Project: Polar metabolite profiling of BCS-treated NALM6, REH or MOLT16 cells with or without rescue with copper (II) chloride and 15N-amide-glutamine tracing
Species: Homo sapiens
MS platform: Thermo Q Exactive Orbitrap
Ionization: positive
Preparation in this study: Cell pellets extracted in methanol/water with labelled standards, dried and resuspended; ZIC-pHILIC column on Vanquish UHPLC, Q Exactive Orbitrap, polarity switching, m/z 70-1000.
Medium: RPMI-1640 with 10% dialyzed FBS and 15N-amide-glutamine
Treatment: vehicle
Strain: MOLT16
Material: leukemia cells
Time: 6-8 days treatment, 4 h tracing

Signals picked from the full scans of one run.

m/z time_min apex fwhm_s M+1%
388.048 10.94 1.6e5 28 -
154.098 10.94 1.4e5 52 -
128.107 10.94 7.0e4 13 -
281.037 10.96 1.4e5 10 -
363.102 10.96 1.4e5 19 -
389.079 10.98 6.6e5 18 -
136.062 10.98 6.2e5 13 -
318.080 10.98 5.1e5 16 -
385.086 10.98 2.4e5 18 -
346.075 10.98 1.4e5 52 -
385.037 10.98 1.3e5 15 -
161.056 10.98 1.1e5 21 -
448.119 11.01 8.1e5 54 20
288.082 11.01 2.3e5 13 -
380.081 11.01 1.1e5 71 -
680.474 11.01 1.1e5 109 -
253.045 11.01 1.0e5 7 -
123.100 11.01 9.4e4 69 -
326.047 11.01 9.0e4 13 -
151.087 11.01 7.8e4 26 -
124.039 11.01 7.5e4 18 -
232.081 11.03 8.2e5 26 -
229.045 11.03 5.9e5 13 -
274.055 11.03 4.2e5 18 -
282.081 11.03 3.6e5 15 -
403.097 11.03 2.3e5 28 -
292.065 11.03 2.1e5 52 -
589.043 11.03 1.9e5 21 -
370.096 11.03 1.6e5 55 -
200.056 11.03 1.6e5 31 -
412.097 11.03 1.5e5 44 -
328.076 11.03 1.5e5 32 -
186.017 11.03 1.5e5 15 -
450.136 11.03 1.3e5 15 -
175.072 11.03 1.1e5 12 -
489.100 11.03 1.1e5 12 -
97.027 11.03 9.2e4 10 -
418.096 11.03 8.6e4 12 -
88.039 11.03 8.4e4 10 -
331.076 11.06 9.4e5 29 11
338.071 11.06 5.2e5 41 -
479.114 11.06 2.8e5 22 -
239.139 11.06 2.6e5 289 -
376.097 11.06 2.5e5 35 -
286.055 11.06 2.3e5 19 -
494.126 11.06 1.4e5 47 -
497.125 11.06 1.2e5 61 -
97.991 11.06 1.1e5 46 -
534.121 11.06 1.0e5 9 -
272.087 11.06 9.7e4 19 -
312.091 11.06 9.4e4 6 -
182.045 11.06 9.2e4 22 -
263.076 11.06 9.1e4 19 -
152.034 11.06 8.8e4 10 -
439.118 11.06 8.7e4 16 -
360.092 11.06 8.0e4 22 -
113.023 11.06 7.0e4 12 -
260.076 11.08 5.4e5 18 -
366.101 11.08 4.4e5 18 -
406.004 11.08 3.5e5 13 -
275.039 11.08 3.2e5 18 -
336.103 11.08 3.1e5 19 -
424.108 11.08 2.3e5 37 -
551.954 11.08 2.3e5 23 -
303.046 11.08 1.9e5 23 -
746.097 11.08 1.5e5 10 -
896.060 11.08 1.3e5 10 -
567.968 11.08 1.2e5 22 -
436.120 11.08 1.2e5 18 -
330.043 11.08 1.2e5 18 -
150.128 11.08 1.1e5 218 -
302.049 11.08 1.1e5 41 -
266.134 11.08 1.0e5 25 -
254.087 11.08 1.0e5 38 -
393.289 11.08 9.9e4 498 -
137.035 11.08 9.0e4 12 -
193.054 11.08 8.9e4 6 -
216.050 11.08 8.2e4 23 -
558.119 11.08 8.1e4 13 -
183.040 11.08 7.5e4 10 -
227.066 11.08 7.4e4 18 -
246.984 11.11 5.5e5 43 -
180.051 11.11 3.9e5 10 -
213.099 11.11 2.9e5 67 -
90.055 11.11 2.6e5 32 -
222.061 11.11 2.1e5 25 -
441.065 11.11 1.5e5 31 -
200.041 11.11 1.5e5 16 -
305.060 11.11 1.4e5 15 -
872.073 11.11 1.3e5 12 -
309.092 11.11 1.3e5 38 -
454.997 11.11 1.3e5 10 -
194.085 11.11 1.2e5 35 -
567.061 11.11 1.0e5 10 -
216.018 11.11 9.4e4 13 -
388.086 11.11 6.7e4 13 -
291.129 11.13 8.3e5 15 13
589.009 11.13 8.0e5 16 22
334.076 11.13 6.3e5 49 -
759.969 11.13 4.4e5 19 32
422.035 11.13 4.3e5 16 -
461.103 11.13 2.5e5 16 -
252.071 11.13 2.2e5 19 -
894.044 11.13 1.8e5 18 -
285.093 11.13 1.7e5 110 -
139.018 11.13 1.6e5 35 -
81.999 11.13 1.5e5 13 -
335.059 11.13 1.2e5 16 -
147.092 11.13 9.8e4 206 -
443.066 11.13 9.6e4 29 -
181.097 11.13 9.5e4 56 -
404.081 11.13 9.2e4 13 -
377.165 11.13 9.1e4 76 -
228.232 11.13 7.6e4 483 -
278.049 11.13 7.5e4 12 -
310.076 11.16 3.0e5 37 -
547.000 11.16 2.2e5 19 -
753.965 11.16 2.2e5 16 -
268.065 11.16 1.6e5 15 -
191.019 11.16 1.5e5 12 -
480.098 11.16 1.4e5 40 -
256.263 11.16 1.3e5 80 -
186.040 11.16 1.2e5 46 -
436.106 11.16 1.2e5 47 -
270.102 11.16 1.1e5 195 -
167.034 11.16 9.6e4 59 -
476.100 11.16 9.2e4 10 -
229.034 11.16 8.9e4 6 -
201.087 11.16 8.2e4 10 -
607.123 11.16 7.7e4 10 -
328.086 11.16 7.6e4 15 -
239.066 11.18 6.8e5 26 -
352.086 11.18 4.0e5 73 -
407.128 11.18 3.3e5 19 -
261.060 11.18 1.5e5 22 -
627.946 11.18 1.5e5 18 -
579.129 11.18 1.5e5 15 -
376.086 11.18 1.5e5 32 -
403.144 11.18 1.1e5 15 -
295.084 11.18 9.9e4 10 -
171.040 11.18 8.9e4 15 -
155.034 11.18 8.6e4 12 -
163.072 11.18 8.5e4 21 -
279.070 11.18 8.0e4 9 -
128.144 11.18 7.7e4 26 -
128.071 11.18 7.5e4 12 -
428.035 11.20 6.4e5 24 -
317.060 11.20 6.3e5 18 -
348.069 11.20 5.5e5 24 -
322.095 11.20 1.3e5 21 -
663.452 11.20 1.1e5 104 -
197.056 11.20 1.1e5 18 -
186.077 11.20 7.9e4 10 -
304.076 11.23 1.0e5 12 -
310.110 11.23 7.7e4 82 -
230.175 11.23 7.7e4 10 -
442.062 11.25 5.8e5 32 -
314.107 11.25 4.0e5 25 -
245.076 11.25 2.4e5 22 -
287.039 11.25 1.5e5 16 -
234.041 11.25 1.5e5 46 -
422.092 11.25 1.3e5 58 -
245.040 11.25 8.6e4 7 -
338.341 11.25 8.0e4 12 -
214.180 11.25 6.5e4 21 -
418.108 11.28 1.0e5 13 -
219.057 11.28 7.1e4 12 -
183.077 11.28 7.0e4 13 -
263.076 11.28 6.9e4 10 -
335.071 11.30 8.4e5 15 13
277.066 11.30 3.8e5 29 -
206.114 11.30 3.5e5 31 -
403.037 11.30 1.5e5 37 -
281.098 11.30 1.2e5 38 -
462.087 11.30 1.0e5 31 -
312.091 11.30 9.1e4 27 -
381.076 11.30 9.0e4 86 -
359.069 11.33 6.2e5 15 -
382.077 11.33 2.4e5 22 -
74.060 11.33 1.1e5 500 -
447.088 11.33 1.0e5 18 -
375.042 11.33 9.9e4 7 -
205.155 11.33 8.8e4 18 -
167.045 11.33 8.1e4 42 -
363.066 11.35 6.2e5 18 -
251.087 11.35 3.7e5 21 -
164.056 11.35 2.9e5 16 -
447.018 11.35 2.9e5 37 -
155.082 11.35 2.9e5 34 -
382.108 11.35 1.5e5 46 -
319.112 11.35 6.8e4 9 -
211.035 11.38 2.2e5 10 -
308.060 11.38 2.1e5 31 -
441.078 11.38 1.9e5 37 -
199.035 11.38 1.7e5 13 -
356.081 11.38 1.2e5 52 -
394.107 11.38 1.1e5 49 -
251.068 11.38 9.8e4 46 -
205.082 11.38 8.8e4 12 -
383.069 11.38 8.3e4 12 -
